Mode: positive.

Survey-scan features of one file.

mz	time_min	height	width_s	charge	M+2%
132.049	3.08	3.4e1	3	-	-
180.054	3.09	7.1e1	3	-	-
162.043	3.09	5.2e1	3	-	-
158.004	3.13	1.0e2	64	-	-
117.092	3.15	9.5e1	2	-	-
702.205	3.15	7.6e1	3	-	-
673.250	3.15	5.9e1	2	-	-
332.021	3.15	5.3e1	3	-	-
347.132	3.15	5.1e1	2	-	-
626.060	3.20	6.4e1	3	-	-
382.023	3.20	5.5e1	3	-	-
130.008	3.24	4.8e1	16	-	-
130.968	3.25	8.3e1	43	-	-
102.014	3.25	4.2e1	36	-	-
111.020	3.26	4.4e1	30	-	-
186.958	3.29	6.5e1	27	-	-
128.953	3.30	7.4e1	64	-	-
1043.156	3.34	9.8e1	3	-	-
798.138	3.34	7.4e1	3	-	-
452.111	3.34	5.9e1	4	-	-
420.110	3.34	3.6e1	4	-	-
179.111	3.35	7.4e1	3	-	-
911.276	3.35	6.4e1	2	-	-
209.058	3.36	8.0e1	3	-	-
623.176	3.36	7.7e1	3	-	-
204.124	3.36	6.1e1	4	-	-
996.108	3.36	5.9e1	2	-	-
943.189	3.36	5.7e1	2	-	-
449.072	3.36	5.6e1	3	-	-
368.100	3.36	5.0e1	3	-	-
401.098	3.36	4.7e1	4	-	-
543.224	3.36	4.3e1	2	-	-
516.093	3.36	3.0e1	4	-	-
367.095	3.37	4.5e1	5	-	-
336.119	3.37	4.1e1	2	-	-
189.052	3.37	3.7e1	3	-	-
501.992	3.37	3.3e1	4	-	-
393.068	3.37	5.4e1	5	-	-
259.121	3.37	4.4e1	3	-	-
225.077	3.43	8.3e1	4	-	-
369.119	3.49	5.3e1	7	-	-
130.010	3.53	5.3e1	10	-	-
141.960	3.54	9.0e1	22	-	-
757.223	3.55	5.2e1	3	-	-
327.203	3.59	3.3e1	2	-	-
344.230	3.59	3.1e1	3	-	-
186.956	3.61	5.5e1	4	-	-
369.119	3.69	7.6e1	3	-	-
207.069	3.74	4.1e1	4	-	-
397.034	3.75	3.1e1	5	-	-
440.151	3.75	7.5e1	4	-	-
372.113	3.75	4.4e1	3	-	-
385.052	3.75	4.4e1	3	-	-
210.065	3.75	4.3e1	4	-	-
380.079	3.75	3.2e1	4	-	-
182.065	3.76	9.2e1	3	-	-
369.115	3.76	8.7e1	5	-	-
397.024	3.76	3.7e1	5	-	-
236.134	3.82	1.0e2	2	-	-
790.280	3.83	1.2e2	3	1	-
827.180	3.83	1.1e2	2	1	-
233.086	3.83	8.1e1	3	-	-
826.164	3.83	7.3e1	2	-	-
636.160	3.83	6.3e1	3	-	-
174.969	3.83	5.6e1	4	-	-
378.025	3.83	5.4e1	3	-	-
667.127	3.83	5.3e1	2	-	-
328.032	3.83	4.8e1	4	-	-
414.082	3.83	4.6e1	3	-	-
482.059	3.83	3.5e1	3	-	-
409.110	3.84	1.1e2	3	-	-
175.041	3.84	7.3e1	3	-	-
418.171	3.84	5.9e1	3	-	-
448.049	3.84	4.4e1	3	-	-
549.185	3.84	3.2e1	3	-	-
382.104	3.86	6.5e1	4	-	-
423.087	3.87	7.2e1	3	-	-
219.061	3.87	6.3e1	2	-	-
479.075	3.87	5.1e1	4	-	-
879.190	3.87	4.4e1	2	-	-
161.082	3.88	8.6e1	4	-	-
383.124	3.88	7.5e1	3	-	-
558.189	3.88	6.4e1	2	-	-
269.060	3.88	6.0e1	4	-	-
398.117	3.88	5.5e1	3	-	-
453.045	3.88	5.3e1	4	-	-
403.115	3.88	4.6e1	5	-	-
783.239	3.88	3.6e1	3	-	-
421.106	3.88	3.6e1	3	-	-
517.025	3.88	3.0e1	4	-	-
452.031	3.89	1.0e2	4	-	-
319.148	3.89	6.9e1	3	-	-
177.078	3.89	5.1e1	3	-	-
130.009	3.92	5.3e1	33	-	-
128.950	3.94	6.5e1	7	-	-
154.991	3.96	3.1e1	10	-	-
611.166	3.97	9.9e1	3	1	-
320.022	3.97	3.9e1	3	-	-
741.227	3.97	3.4e1	3	-	-
373.125	3.97	3.3e1	4	-	-
